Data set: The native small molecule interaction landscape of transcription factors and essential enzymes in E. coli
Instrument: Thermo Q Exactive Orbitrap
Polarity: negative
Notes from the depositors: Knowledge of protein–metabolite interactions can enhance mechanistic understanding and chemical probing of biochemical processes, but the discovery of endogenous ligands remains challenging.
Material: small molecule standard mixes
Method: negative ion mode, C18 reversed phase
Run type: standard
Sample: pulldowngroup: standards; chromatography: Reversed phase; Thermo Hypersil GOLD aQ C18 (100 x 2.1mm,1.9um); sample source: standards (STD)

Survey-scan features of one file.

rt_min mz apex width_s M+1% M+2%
0.85 242.103 1.6e4 5 - -
0.85 228.931 1.3e4 9 - -
0.85 241.083 1.3e4 7 - -
0.87 566.209 5.0e4 5 - -
0.87 342.896 2.3e4 23 - -
0.87 243.033 1.9e4 85 - -
0.87 562.145 1.9e4 4 - -
0.87 267.952 1.9e4 19 - -
0.87 159.065 1.1e4 72 - -
0.89 207.012 5.1e4 15 - -
0.89 358.874 1.7e4 18 - -
0.89 245.103 1.1e4 13 - -
0.92 258.906 2.5e4 96 - -
0.92 462.866 1.4e4 6 - -
0.92 360.901 1.2e4 12 - -
0.92 428.876 1.1e4 13 - -
0.94 376.878 1.6e4 23 - -
0.94 264.088 1.4e4 49 - -
0.94 300.934 1.2e4 16 - -
0.96 348.883 2.1e4 20 - -
0.96 214.948 1.8e4 18 - -
0.96 332.906 1.7e4 20 - -
0.96 288.917 1.6e4 18 - -
0.96 226.966 7.5e3 7 - -
0.98 294.030 3.5e4 6 - -
0.98 320.889 1.6e4 64 - -
0.98 162.967 1.4e4 41 - -
0.98 218.925 7.9e3 42 - -
0.98 246.920 6.7e3 6 - -
1.00 178.954 1.8e4 8 - -
1.00 278.052 1.5e4 6 - -
1.00 266.035 1.4e4 4 - -
1.00 417.865 7.3e3 18 - -
1.02 172.097 2.8e4 22 - -
1.02 312.880 9.7e3 36 - -
1.02 328.926 8.3e3 28 - -
1.02 186.953 7.1e3 7 - -
1.03 239.900 8.3e3 31 - -
1.05 155.946 1.2e4 78 - -
1.05 488.812 8.0e3 26 - -
1.05 443.825 5.9e3 7 - -
1.05 263.902 5.7e3 10 - -
1.07 371.538 2.0e4 44 - -
1.07 230.911 1.3e4 80 - -
1.07 214.933 1.1e4 79 - -
1.09 232.924 3.1e4 39 - -
1.09 240.953 7.1e3 11 - -
1.09 438.798 7.0e3 12 - -
1.09 269.893 6.1e3 12 - -
1.11 160.892 7.9e3 26 - -
1.11 566.756 7.1e3 16 - -
1.13 426.831 7.4e3 13 - -
1.13 368.914 7.2e3 4 - -
1.13 257.910 6.7e3 33 - -
1.15 234.920 2.4e4 50 - -
1.15 536.763 9.0e3 21 - -
1.15 213.022 7.2e3 30 - -
1.15 400.868 6.1e3 11 - -
1.16 268.887 6.7e3 7 - -
1.16 249.904 5.3e3 8 - -
1.16 330.921 4.9e3 12 - -
1.18 438.814 5.1e3 12 - -
1.20 335.065 5.6e3 11 - -
1.22 424.814 7.2e3 11 - -
1.24 292.046 1.2e4 4 - -
1.24 292.894 1.1e4 51 - -
1.24 238.912 9.4e3 7 - -
1.24 236.992 8.7e3 21 - -
1.24 256.930 7.9e3 42 - -
1.24 411.854 7.8e3 8 - -
1.28 162.892 1.0e4 41 - -
1.28 214.926 7.9e3 29 - -
1.28 512.765 7.9e3 30 - -
1.28 352.848 7.0e3 11 - -
1.28 305.878 6.9e3 12 - -
1.29 198.939 2.4e4 129 - -
1.29 160.935 8.7e3 46 - -
1.29 446.821 8.6e3 23 - -
1.29 212.900 8.1e3 37 - -
1.29 422.821 7.0e3 19 - -
1.29 321.930 6.8e3 12 - -
1.29 245.103 5.8e3 12 - -
1.31 358.841 2.0e4 86 - -
1.31 165.018 9.8e3 50 - -
1.31 466.828 7.6e3 21 - -
1.31 372.890 6.3e3 6 - -
1.31 154.061 5.8e3 12 - -
1.31 398.834 5.8e3 10 - -
1.31 224.914 5.7e3 11 - -
1.33 362.869 7.1e3 13 - -
1.35 477.814 6.2e3 8 - -
1.35 323.910 5.9e3 10 - -
1.37 166.934 1.2e4 88 - -
1.37 426.815 8.1e3 22 - -
1.37 324.853 6.9e3 9 - -
1.37 342.916 6.5e3 17 - -
1.37 580.773 6.4e3 6 - -
1.37 171.065 5.9e3 21 - -
1.39 183.040 5.4e4 6 - -
1.39 490.811 7.8e3 10 - -
